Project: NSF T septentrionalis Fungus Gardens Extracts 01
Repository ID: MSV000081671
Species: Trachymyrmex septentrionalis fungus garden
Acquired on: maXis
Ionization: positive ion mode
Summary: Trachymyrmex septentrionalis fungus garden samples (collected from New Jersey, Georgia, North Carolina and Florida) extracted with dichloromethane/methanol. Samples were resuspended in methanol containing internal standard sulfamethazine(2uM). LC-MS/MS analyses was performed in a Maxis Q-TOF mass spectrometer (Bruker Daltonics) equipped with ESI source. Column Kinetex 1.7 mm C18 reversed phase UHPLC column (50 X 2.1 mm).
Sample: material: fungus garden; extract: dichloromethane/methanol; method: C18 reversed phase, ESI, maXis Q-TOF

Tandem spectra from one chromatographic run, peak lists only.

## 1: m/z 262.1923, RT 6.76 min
MAJOR at m/z 207.1389 / 191.1069.
MODERATE at m/z 262.1898 / 247.1718 / 206.1309 / 192.1132.
MINOR at m/z 248.1758 / 219.0752 / 208.1409 / 185.1023 / 184.0994 / 182.0335 / 179.1054 / 171.1160.

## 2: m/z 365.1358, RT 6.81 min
MAJOR at m/z 255.2116.
MODERATE at m/z 301.2137 / 273.2207 / 199.1464.
MINOR at m/z 363.1861 / 362.1895 / 286.1599 / 257.2242 / 245.1568 / 241.1935 / 217.1230 / 213.1655 / 209.1183 / 185.1329.

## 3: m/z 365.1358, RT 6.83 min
MAJOR at m/z 255.2073.
MODERATE at m/z 363.1925 / 351.1898 / 350.3418 / 350.1926 / 330.3142 / 289.1801 / 288.1770 / 274.1643 / 260.1414 / 225.1253 / 219.1055 / 218.0955 / 217.0943.

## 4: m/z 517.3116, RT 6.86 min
MAJOR at m/z 211.1334.
MODERATE at m/z 229.1436.
MINOR at m/z 515.4397 / 433.3268 / 432.3261 / 339.1823 / 329.2322 / 321.1796 / 256.1085 / 230.1426 / 221.0813 / 212.1577 / 212.1379 / 193.1199.

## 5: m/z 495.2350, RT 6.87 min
MAJOR at m/z 236.1465.
MODERATE at m/z 493.3132 / 492.2316 / 480.3650 / 478.2448 / 459.3503 / 395.2930 / 300.1062 / 257.2555 / 246.2428 / 243.1162 / 237.1620 / 219.0731 / 200.1527.

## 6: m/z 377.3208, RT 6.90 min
MAJOR at m/z 375.2851 / 338.0675 / 336.1978 / 260.1539 / 257.1205 / 252.1850 / 246.1287 / 243.1273 / 241.2073 / 217.0847 / 212.1528 / 196.1372 / 186.1422 / 173.1360.

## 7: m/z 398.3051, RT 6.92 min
MAJOR at m/z 398.3049.
MODERATE at m/z 298.2138 / 253.1978.
MINOR at m/z 380.2919 / 366.3042 / 355.2136 / 337.2036 / 300.2733 / 270.2257 / 254.1935 / 239.1917 / 227.1453 / 213.1626 / 211.1535.

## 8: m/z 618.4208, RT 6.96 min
MAJOR at m/z 321.2409 / 317.2115.
MODERATE at m/z 438.3572.
MINOR at m/z 439.3568 / 421.3439 / 409.3438 / 403.3528 / 323.1921 / 322.2466 / 321.1841 / 318.2237 / 303.2296 / 253.1878 / 187.1541.

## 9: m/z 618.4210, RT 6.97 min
MAJOR at m/z 438.3582 / 321.2412 / 317.2112.
MODERATE at m/z 420.3559 / 409.3492 / 408.3434 / 402.3449 / 337.2093 / 335.1226 / 322.2468 / 321.1840 / 319.2233 / 318.2161 / 282.2834.

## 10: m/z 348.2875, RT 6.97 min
MAJOR at m/z 348.2848 / 346.2312 / 219.1063.
MODERATE at m/z 329.2016 / 302.1306 / 275.1801 / 259.2004 / 233.1969 / 218.1618 / 218.0979 / 217.0959 / 206.0151 / 191.1791 / 183.1144.

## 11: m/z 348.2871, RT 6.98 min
MAJOR at m/z 267.0236 / 232.1127 / 220.1065 / 219.1041 / 217.0936 / 216.0887.
MODERATE at m/z 346.2388 / 331.2188 / 272.1607 / 271.2050 / 258.1259 / 253.0965 / 230.1146 / 218.0967.

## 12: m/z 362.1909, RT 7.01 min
MAJOR at m/z 362.1902.
MINOR at m/z 360.1851 / 286.1517 / 271.1417 / 270.1312 / 260.0179 / 246.1250 / 245.1181 / 244.1102 / 232.1104 / 230.0950 / 229.1013 / 218.0977 / 198.1027.

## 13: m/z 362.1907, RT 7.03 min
MAJOR at m/z 362.1902.
MINOR at m/z 343.1916 / 271.1316 / 260.0154 / 256.1104 / 246.1300 / 245.1172 / 244.1129 / 231.1086 / 229.1070 / 220.1307 / 217.0964 / 215.0844 / 165.1109.

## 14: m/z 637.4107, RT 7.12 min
MAJOR at m/z 457.3656 / 439.3542.
MODERATE at m/z 637.4184 / 458.3709 / 440.3573 / 421.3449 / 348.2842 / 319.2234 / 219.1726 / 217.1585 / 203.1422 / 199.1467 / 189.1634 / 184.0714.

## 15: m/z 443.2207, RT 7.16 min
MAJOR at m/z 427.3531 / 382.2021 / 297.2199 / 287.2006 / 228.0693 / 210.0573 / 191.1062.
MODERATE at m/z 409.3466 / 331.1323 / 275.2097 / 273.0664 / 201.1285 / 199.1442 / 189.1640.

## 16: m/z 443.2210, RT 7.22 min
MAJOR at m/z 382.2057 / 272.0592 / 228.0667.
MODERATE at m/z 427.3594 / 409.3435 / 383.2054 / 287.2003 / 273.0635 / 269.1917 / 254.1768 / 210.0592 / 191.1089 / 184.0458.
MINOR at m/z 183.1170.

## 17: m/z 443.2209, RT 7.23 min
MAJOR at m/z 382.2022 / 272.0607 / 210.0585.
MODERATE at m/z 428.3578 / 427.3564 / 409.3474 / 383.2102 / 287.1997 / 269.1902 / 254.1767 / 228.0714 / 195.1171 / 184.0446 / 175.1145.

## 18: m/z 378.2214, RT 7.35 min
MAJOR at m/z 378.2188.
MODERATE at m/z 272.1420.
MINOR at m/z 376.2063 / 273.1504 / 260.1391 / 257.1180 / 244.1131 / 243.1036 / 232.1159 / 231.1143 / 230.0938 / 229.1021 / 224.1532 / 168.1427.

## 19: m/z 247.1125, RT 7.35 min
MAJOR at m/z 231.1565 / 228.0947 / 217.1028.
MODERATE at m/z 232.1712 / 229.1931 / 227.0809 / 213.0627 / 205.0955 / 204.0918 / 202.0819 / 193.0897 / 184.0578 / 174.1294 / 171.0998.

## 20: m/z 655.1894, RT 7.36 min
MAJOR at m/z 597.1656 / 595.1671.
MODERATE at m/z 626.1514 / 599.1633 / 598.1691 / 596.1715.
MINOR at m/z 655.1880 / 629.1722 / 628.1490 / 627.1916 / 627.1501 / 554.1619 / 523.1385 / 495.1480.

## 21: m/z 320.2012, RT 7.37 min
MAJOR at m/z 255.2139.
MODERATE at m/z 304.1325 / 273.2188 / 241.1520 / 233.2433 / 227.1766 / 225.1698 / 224.1549 / 215.1852 / 199.1434 / 191.1447 / 189.1259 / 187.1440 / 185.1459.

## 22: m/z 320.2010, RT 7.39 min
MAJOR at m/z 287.1438 / 255.2113 / 225.0904 / 197.0998.
MODERATE at m/z 318.3248 / 303.1401 / 274.2344 / 233.1626 / 227.1900 / 190.0781 / 189.1625 / 175.1482 / 175.0622 / 171.0618.

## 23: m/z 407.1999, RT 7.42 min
MAJOR at m/z 303.1362 / 251.1067 / 239.1402 / 191.1418.
MODERATE at m/z 407.1984 / 330.1534 / 329.1552 / 252.1122 / 225.0903 / 202.0728 / 201.1670 / 199.0785 / 191.1720 / 167.9942.

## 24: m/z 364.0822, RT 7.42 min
MAJOR at m/z 364.0818 / 286.0354 / 260.0186.
MODERATE at m/z 287.0377 / 248.1112 / 229.0983 / 166.9871.
MINOR at m/z 288.0241 / 247.1146 / 231.1181 / 197.0950 / 183.0824 / 179.0917 / 168.9816.

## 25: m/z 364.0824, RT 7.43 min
MAJOR at m/z 364.0820 / 286.0360 / 260.0205.
MODERATE at m/z 261.0263 / 254.1059 / 183.0789.
MINOR at m/z 362.1884 / 282.1840 / 260.1433 / 229.1013 / 228.0891 / 197.1006 / 179.0809 / 167.9897.

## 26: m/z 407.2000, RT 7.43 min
MAJOR at m/z 303.1374 / 251.1072.
MODERATE at m/z 405.2155 / 335.1271 / 333.2550 / 329.1508 / 304.1440 / 292.2224 / 261.1668 / 252.1153 / 225.0890 / 216.0521 / 191.1423 / 181.1260.

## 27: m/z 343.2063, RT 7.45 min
MAJOR at m/z 265.1588.
MODERATE at m/z 343.2011 / 326.2191 / 325.2128 / 283.2599 / 266.1625 / 222.1421 / 209.0878 / 191.1433 / 187.1117.
MINOR at m/z 323.1228 / 267.1547 / 208.1441 / 183.1175.

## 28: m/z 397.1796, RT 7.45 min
MAJOR at m/z 221.0950.
MODERATE at m/z 395.3363 / 394.3503 / 292.2107 / 276.2360 / 255.2144 / 245.1924 / 217.1352 / 203.0829 / 201.1682 / 196.1353 / 193.1002.
MINOR at m/z 206.1090 / 183.1182.

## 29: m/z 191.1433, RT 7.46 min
MAJOR at m/z 191.1433.
MODERATE at m/z 175.1120.

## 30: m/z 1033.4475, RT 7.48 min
MAJOR at m/z 327.1449 / 241.1090.
MODERATE at m/z 345.1518 / 259.1156.
MINOR at m/z 623.2493 / 579.5683 / 517.2292 / 499.2220 / 439.3093 / 431.1960 / 413.1801 / 328.1435 / 242.1104 / 191.1419.

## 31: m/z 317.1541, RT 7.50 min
MAJOR at m/z 255.2088 / 224.0836.
MODERATE at m/z 315.2268 / 256.1742 / 255.1075 / 239.1032 / 225.0885 / 214.1667 / 199.1447 / 198.1336 / 197.0620 / 196.0888 / 187.1499 / 175.1109.

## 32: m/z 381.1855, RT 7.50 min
MAJOR at m/z 379.2260 / 229.1010 / 219.1169.
MODERATE at m/z 363.3449 / 288.1804 / 247.1107 / 245.1019 / 238.2186 / 231.1217 / 228.0916 / 219.0830 / 218.0977 / 205.0939 / 185.1271.

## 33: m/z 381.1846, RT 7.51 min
MAJOR at m/z 247.1107 / 229.1004.
MODERATE at m/z 379.2278 / 378.2166 / 355.1816 / 255.2160 / 248.1127 / 219.1198 / 217.1004 / 191.0816.
MINOR at m/z 281.2618 / 263.2381 / 248.0602 / 205.1025.

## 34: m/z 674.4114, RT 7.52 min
MAJOR at m/z 376.2435 / 341.1515 / 283.1908 / 229.1453 / 211.1361 / 201.1109.
MODERATE at m/z 635.4025 / 429.2518 / 427.2678 / 377.2467 / 301.2047 / 283.2573 / 243.1203 / 203.1760.

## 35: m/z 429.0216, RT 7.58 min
MAJOR at m/z 262.0361.
MINOR at m/z 427.3510 / 264.0337 / 263.0372 / 236.0369 / 235.0425 / 234.0400 / 231.1205 / 229.1119 / 187.1127 / 185.1339 / 173.1308 / 168.9916 / 167.9947.

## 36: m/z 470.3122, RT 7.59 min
MAJOR at m/z 468.2696 / 452.2992.
MODERATE at m/z 388.3257 / 388.2796 / 364.1693 / 343.2814 / 266.2590 / 265.2551 / 264.2744 / 256.1089 / 244.1152 / 215.1830 / 191.1857 / 179.0716.

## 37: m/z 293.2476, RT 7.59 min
MAJOR at m/z 279.1628.
MODERATE at m/z 280.1633 / 278.1549.
MINOR at m/z 264.1414 / 246.2319 / 239.1432 / 236.1445 / 201.1237 / 200.1633 / 197.1116 / 194.0958 / 178.0754 / 176.1413 / 167.9932.

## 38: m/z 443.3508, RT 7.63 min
MAJOR at m/z 425.3425 / 423.3258 / 407.3332.
MODERATE at m/z 441.3403 / 409.3377 / 405.3136 / 299.2019 / 288.2009 / 271.2424 / 189.1624 / 187.1493 / 185.1322 / 175.1099 / 173.0919.

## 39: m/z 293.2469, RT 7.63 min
MAJOR at m/z 167.9918.
MODERATE at m/z 279.1656 / 278.1545 / 209.1345 / 186.1333 / 177.1311 / 166.9828.
MINOR at m/z 291.1720 / 288.0213 / 286.1645 / 266.1927 / 220.1161 / 219.0830 / 205.0967.

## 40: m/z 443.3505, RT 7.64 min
MAJOR at m/z 443.3466.
MODERATE at m/z 426.3394 / 425.3422 / 407.3337 / 399.3203 / 340.1407 / 307.2388 / 243.1769 / 199.1537 / 197.1303.
MINOR at m/z 345.2723 / 285.1825 / 233.1945 / 189.1654.

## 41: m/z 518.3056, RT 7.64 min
MAJOR at m/z 414.2419 / 310.1813.
MODERATE at m/z 477.3405 / 415.2417 / 336.1939 / 311.1873 / 287.1440 / 228.1021 / 188.1464.
MINOR at m/z 478.3397 / 391.2094 / 227.1864 / 189.1466 / 187.1451.

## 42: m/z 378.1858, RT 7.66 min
MAJOR at m/z 248.1080.
MODERATE at m/z 262.1240 / 230.1611.
MINOR at m/z 378.1870 / 263.1282 / 257.1590 / 249.1085 / 247.0960 / 233.0830 / 232.1112 / 231.1072 / 229.1570 / 229.1016 / 173.0972.

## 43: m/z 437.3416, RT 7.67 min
MAJOR at m/z 437.3477 / 295.2362 / 203.1773 / 201.1618.
MODERATE at m/z 401.3174 / 353.2917 / 335.2741 / 297.1754 / 255.2084 / 242.1072 / 239.1759 / 215.1777 / 213.1611 / 190.1272.

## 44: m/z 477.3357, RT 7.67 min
MAJOR at m/z 477.3376 / 359.1945 / 244.1189.
MODERATE at m/z 421.3290 / 419.1944 / 418.1327 / 371.2109 / 353.2099 / 303.1610 / 261.0948 / 245.0924 / 240.1458 / 207.1429 / 181.0955.

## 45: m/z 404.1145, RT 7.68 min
MAJOR at m/z 404.1148 / 402.3379.
MODERATE at m/z 384.3259 / 370.1186 / 326.0632 / 320.2617 / 300.0501 / 265.0571 / 239.1383 / 238.0975 / 237.1240 / 193.1038.
MINOR at m/z 402.4047 / 232.1329.

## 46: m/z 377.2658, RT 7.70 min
MAJOR at m/z 262.1205 / 248.1070.
MODERATE at m/z 362.3396 / 300.0588 / 286.1707 / 270.1260 / 263.1227 / 257.1534 / 250.1642 / 231.1240 / 230.1069 / 229.1009 / 228.0984 / 177.0989.

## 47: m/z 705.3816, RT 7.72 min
MAJOR at m/z 705.3803.
MINOR at m/z 703.4771 / 703.4089 / 702.4103 / 625.3186 / 616.1780 / 528.4235 / 510.4126 / 402.3341 / 378.2680 / 377.2607 / 362.3414 / 185.0723 / 184.0746.

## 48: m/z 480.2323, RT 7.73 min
MAJOR at m/z 480.2321 / 244.1122.
MODERATE at m/z 350.1545 / 245.1148.
MINOR at m/z 365.1696 / 364.1707 / 362.3464 / 258.1261 / 257.1169 / 256.1115 / 243.1038 / 230.0956 / 229.0964 / 177.0938.

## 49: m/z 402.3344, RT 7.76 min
MAJOR at m/z 402.3349.
MODERATE at m/z 373.2567.
MINOR at m/z 400.3841 / 400.3236 / 303.2227 / 263.9807 / 245.0996 / 207.1383 / 199.1477 / 196.1643 / 195.1831 / 194.1063 / 192.1032 / 184.0728.

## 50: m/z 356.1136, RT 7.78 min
MAJOR at m/z 356.1108 / 300.0522.
MODERATE at m/z 322.1283 / 267.0715 / 266.0630 / 189.1282 / 175.1096 / 167.9903.
MINOR at m/z 354.2779 / 343.2050 / 337.3322 / 306.0943 / 234.0927 / 176.0638.

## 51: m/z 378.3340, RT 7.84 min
MAJOR at m/z 252.1868 / 251.1855 / 237.1658 / 197.1315 / 185.1346.
MODERATE at m/z 376.1840 / 261.2196 / 254.1920 / 253.1935 / 225.1679 / 224.1498 / 220.1284 / 213.1643 / 171.1161.

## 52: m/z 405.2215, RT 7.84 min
MAJOR at m/z 327.1741 / 249.1266.
MODERATE at m/z 328.1769.
MINOR at m/z 371.2166 / 348.2457 / 342.1889 / 334.2370 / 329.1765 / 310.1725 / 286.1794 / 250.1281 / 223.1076 / 220.0886 / 219.1209.

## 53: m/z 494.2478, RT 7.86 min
MAJOR at m/z 494.2480 / 244.1127.
MODERATE at m/z 364.1673 / 245.1151.
MINOR at m/z 492.3645 / 492.2457 / 365.1689 / 363.1696 / 307.1114 / 258.1293 / 257.1252 / 246.1232 / 229.0988 / 225.1370.

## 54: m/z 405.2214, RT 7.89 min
MAJOR at m/z 327.1738 / 249.1261.
MODERATE at m/z 328.1823 / 250.1321.
MINOR at m/z 327.3553 / 246.1275 / 222.0986 / 221.1336 / 221.0930 / 210.0992 / 209.0943 / 197.1360 / 192.0984 / 189.1604.

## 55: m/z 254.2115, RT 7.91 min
MAJOR at m/z 228.1951 / 201.1616 / 201.0743 / 199.1512 / 184.0727 / 174.1319.
MODERATE at m/z 202.2464.

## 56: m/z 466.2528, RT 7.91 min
MAJOR at m/z 466.2513.
MINOR at m/z 464.4178 / 413.3661 / 385.2063 / 313.1740 / 308.2130 / 250.1434 / 247.1405 / 245.1153 / 244.1131 / 228.1122 / 208.1407 / 189.1544 / 168.1209.

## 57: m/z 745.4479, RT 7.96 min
MAJOR at m/z 229.1434 / 211.1333.
MODERATE at m/z 457.2773 / 439.2664 / 339.1811.
MINOR at m/z 440.2711 / 358.1901 / 357.1947 / 340.1815 / 329.2284 / 311.2217 / 230.1493 / 212.1384 / 193.1212.

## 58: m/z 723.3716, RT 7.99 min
MAJOR at m/z 723.3689.
MINOR at m/z 721.5128 / 720.4604 / 587.4698 / 546.3363 / 543.4494 / 497.3028 / 353.2640 / 349.2325 / 344.2296 / 293.1724 / 208.1464 / 203.1399 / 175.1486.

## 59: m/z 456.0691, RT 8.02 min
MAJOR at m/z 289.0835 / 207.0054.
MODERATE at m/z 290.0850 / 272.0551 / 255.0946 / 191.9935 / 181.0017 / 179.9943.
MINOR at m/z 315.2331 / 291.0803 / 257.1101 / 256.1015 / 208.0096 / 182.0092.

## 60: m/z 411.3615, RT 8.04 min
MAJOR at m/z 393.3453 / 229.1954 / 223.1491.
MODERATE at m/z 311.2738 / 269.1924 / 253.1586 / 227.1792 / 217.1973 / 215.1759 / 213.1621 / 209.1304 / 207.1783 / 191.1043 / 189.1615.

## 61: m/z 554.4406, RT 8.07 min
MAJOR at m/z 340.3205.
MODERATE at m/z 341.3238 / 283.2631.
MINOR at m/z 554.4383 / 422.3992 / 366.3408 / 342.3225 / 301.2943 / 300.2924 / 284.2678 / 227.1497 / 199.1548.

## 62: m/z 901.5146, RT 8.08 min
MAJOR at m/z 901.5151 / 629.3517 / 401.2171 / 255.1602 / 229.1444 / 211.1333.
MODERATE at m/z 573.2866 / 483.2913 / 475.2943 / 467.3744 / 445.2511 / 339.1795 / 329.2338 / 217.1088.

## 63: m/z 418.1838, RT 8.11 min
MAJOR at m/z 418.1834 / 191.1434.
MODERATE at m/z 284.0584 / 268.0802.
MINOR at m/z 415.3253 / 362.3468 / 304.9875 / 285.0587 / 284.1414 / 269.0829 / 240.0831 / 228.0458 / 193.0989 / 192.1442.

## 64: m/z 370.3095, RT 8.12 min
MAJOR at m/z 370.3111.
MINOR at m/z 368.4263 / 367.2150 / 352.2289 / 351.1624 / 336.2292 / 300.2311 / 283.2048 / 255.2148 / 229.1025 / 223.1518 / 213.1532 / 199.9669 / 169.1550.

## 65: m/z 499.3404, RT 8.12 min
MAJOR at m/z 499.3363.
MODERATE at m/z 438.3196.
MINOR at m/z 497.3410 / 496.2973 / 496.2544 / 417.3109 / 355.2100 / 293.1892 / 257.1299 / 245.1152 / 244.1103 / 236.1546 / 209.1341 / 173.1339.

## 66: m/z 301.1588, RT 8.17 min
MAJOR at m/z 223.1118.
MODERATE at m/z 301.1574 / 224.1152.
MINOR at m/z 225.1226 / 208.0896 / 205.1003 / 195.1157 / 195.0779 / 194.0718 / 193.1026 / 190.0787 / 180.0947 / 179.0846 / 177.0697.

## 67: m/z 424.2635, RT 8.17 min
MAJOR at m/z 251.1427.
MODERATE at m/z 329.1914 / 252.1459 / 223.1131.
MINOR at m/z 330.1913 / 302.1619 / 301.1558 / 295.2036 / 256.0241 / 253.1436 / 249.1623 / 247.1510 / 225.1265 / 223.0449.

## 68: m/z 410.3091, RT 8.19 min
MAJOR at m/z 408.3662 / 303.1688 / 287.1904 / 280.1783 / 249.1662 / 223.0426 / 215.1421 / 211.1474 / 209.1314 / 203.1895 / 197.1305 / 177.1253 / 173.1739 / 171.1189.

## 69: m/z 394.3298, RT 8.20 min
MAJOR at m/z 251.1758 / 250.1738 / 249.1639.
MODERATE at m/z 375.3028 / 235.1477 / 234.1375 / 233.1310 / 223.1463 / 221.1348 / 210.1363 / 207.1220 / 197.1310 / 189.1640 / 180.0920.

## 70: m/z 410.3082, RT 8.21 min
MAJOR at m/z 410.3080 / 408.3622 / 255.2091 / 243.2071 / 242.1211 / 233.1016 / 227.1908 / 211.1468 / 195.1173 / 183.1191.
MODERATE at m/z 370.1303 / 345.1640 / 261.0966 / 210.1387.

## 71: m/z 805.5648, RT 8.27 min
MAJOR at m/z 382.3097.
MODERATE at m/z 425.2873 / 383.3123.
MINOR at m/z 427.2903 / 426.2888 / 426.2267 / 425.2351 / 424.2353 / 384.3174 / 301.1570 / 225.1268.

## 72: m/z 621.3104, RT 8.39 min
MAJOR at m/z 621.3094.
MODERATE at m/z 565.2477.
MINOR at m/z 591.2585 / 566.2526 / 563.2589 / 562.2610 / 561.2426 / 559.2289 / 546.2514 / 545.2603 / 531.2466 / 434.1587 / 433.1540 / 377.0947.

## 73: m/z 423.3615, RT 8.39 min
MAJOR at m/z 423.3677 / 406.3500 / 405.3508 / 297.2581 / 241.1949 / 229.1991 / 215.1799 / 203.1772 / 201.1636 / 199.1487 / 189.1651 / 187.1491.
MODERATE at m/z 365.0875 / 217.1993.

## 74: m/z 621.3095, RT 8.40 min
MAJOR at m/z 621.3073.
MODERATE at m/z 561.2479.
MINOR at m/z 594.2820 / 593.2750 / 591.2609 / 566.2557 / 565.2452 / 562.2472 / 549.2466 / 545.2527 / 533.2522 / 531.2375 / 434.1531 / 433.1552.

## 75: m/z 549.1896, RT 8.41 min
MAJOR at m/z 395.0549 / 228.0699.
MODERATE at m/z 396.0533 / 377.0421 / 167.9928.
MINOR at m/z 547.3523 / 513.3835 / 397.0514 / 247.1128 / 229.0697 / 210.1059 / 210.0594 / 185.0448 / 169.9946.

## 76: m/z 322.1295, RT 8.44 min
MAJOR at m/z 322.1290.
MODERATE at m/z 167.9900.
MINOR at m/z 320.2229 / 288.3610 / 283.2430 / 282.2000 / 260.1419 / 240.1384 / 235.1142 / 223.1454 / 210.0007 / 179.9893 / 169.9865 / 169.0310.

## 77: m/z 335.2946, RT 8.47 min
MAJOR at m/z 322.2056 / 321.2012 / 306.1848 / 187.1489 / 167.9956.
MODERATE at m/z 333.0400 / 315.1936 / 266.1552 / 252.2358 / 244.2144 / 241.1912 / 215.1251 / 206.0908 / 176.0809.

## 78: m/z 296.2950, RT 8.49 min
MAJOR at m/z 296.2925.
MODERATE at m/z 257.2471 / 199.1116 / 198.1827 / 193.1035.
MINOR at m/z 279.2099 / 268.2087 / 253.1989 / 241.1386 / 227.2166 / 223.2044 / 211.1490 / 194.0884 / 184.1694.

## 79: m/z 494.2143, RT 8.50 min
MAJOR at m/z 492.2675 / 265.1581.
MODERATE at m/z 343.2051 / 283.2642.
MINOR at m/z 492.3374 / 476.2354 / 344.2065 / 284.2658 / 267.1625 / 266.1600 / 257.2258 / 256.1140 / 245.1304 / 244.1124.

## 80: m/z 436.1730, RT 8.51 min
MAJOR at m/z 436.1735 / 358.1253 / 332.1117.
MODERATE at m/z 359.1279 / 333.1140 / 254.0636 / 223.1125.
MINOR at m/z 418.1653 / 360.1276 / 301.1600 / 280.0756 / 251.1789 / 207.1177 / 167.9942.

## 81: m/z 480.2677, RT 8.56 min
MAJOR at m/z 480.2665.
MODERATE at m/z 478.2522 / 248.1074 / 234.0914.
MINOR at m/z 478.3397 / 477.3380 / 388.2054 / 364.1725 / 244.1138 / 236.1059 / 235.0961 / 233.1214 / 232.1157 / 217.0865.

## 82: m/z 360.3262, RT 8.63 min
MAJOR at m/z 360.3234 / 261.2213 / 224.0352.
MODERATE at m/z 358.3141 / 342.3080 / 318.2797 / 278.2397 / 243.2117 / 233.2272 / 229.1040 / 224.1949 / 217.1963 / 210.1866 / 189.0737.

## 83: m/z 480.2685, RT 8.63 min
MAJOR at m/z 480.2681.
MINOR at m/z 478.3249 / 478.2526 / 477.3364 / 362.1977 / 248.1070 / 246.1314 / 245.1209 / 244.1112 / 235.0959 / 233.1196 / 232.1120 / 218.0944 / 217.0919.

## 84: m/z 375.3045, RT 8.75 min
MAJOR at m/z 375.3069 / 250.1712 / 249.1638 / 235.1507.
MODERATE at m/z 251.1762 / 236.1535 / 234.1388 / 223.1464 / 222.1448 / 211.1475 / 210.1383 / 209.1328 / 208.1251.
MINOR at m/z 196.1231.

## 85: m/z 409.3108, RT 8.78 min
MAJOR at m/z 409.3133 / 391.3013 / 363.3029 / 247.1473 / 197.1354 / 195.1151.
MODERATE at m/z 285.1867 / 283.1670 / 267.1683 / 266.1678 / 248.1508 / 209.1278 / 199.1490 / 183.1153.

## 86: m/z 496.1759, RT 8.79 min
MAJOR at m/z 496.1754 / 378.0981.
MODERATE at m/z 494.2812 / 418.1279 / 379.0994 / 300.0509.
MINOR at m/z 493.2714 / 419.1316 / 380.0960 / 355.2220 / 315.1751 / 262.1214 / 260.0189 / 248.1082.

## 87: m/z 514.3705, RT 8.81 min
MAJOR at m/z 257.0998.
MODERATE at m/z 512.4053 / 511.4243 / 511.3355 / 311.2886 / 258.1051 / 236.0197 / 235.1307 / 219.1142 / 215.1836 / 207.1157.
MINOR at m/z 373.2040 / 192.1051 / 182.0510.

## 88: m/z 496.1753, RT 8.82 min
MAJOR at m/z 494.2818.
MODERATE at m/z 496.1805 / 493.2708 / 378.0984 / 248.1098.
MINOR at m/z 418.1203 / 379.0978 / 355.2221 / 300.0512 / 262.1212 / 247.1052 / 245.1192 / 244.1093 / 232.1165.

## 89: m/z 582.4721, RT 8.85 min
MAJOR at m/z 368.3521.
MODERATE at m/z 369.3540 / 311.2933.
MINOR at m/z 582.4730 / 580.4349 / 579.3950 / 451.4294 / 395.3703 / 394.3688 / 370.3556 / 313.2988 / 312.3002 / 261.2161 / 244.1168.

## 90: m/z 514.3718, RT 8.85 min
MAJOR at m/z 431.3128.
MODERATE at m/z 512.3361 / 511.3275 / 496.3961 / 454.3515 / 432.3109 / 377.2194 / 362.3447 / 311.2844 / 258.1020 / 257.1036 / 207.1232 / 205.1014.
MINOR at m/z 413.3009.

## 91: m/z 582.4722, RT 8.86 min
MAJOR at m/z 368.3525.
MODERATE at m/z 369.3546 / 311.2942.
MINOR at m/z 582.4745 / 579.3832 / 450.4226 / 434.1606 / 395.3775 / 394.3701 / 370.3606 / 350.1532 / 328.3152 / 312.3008 / 244.1150.
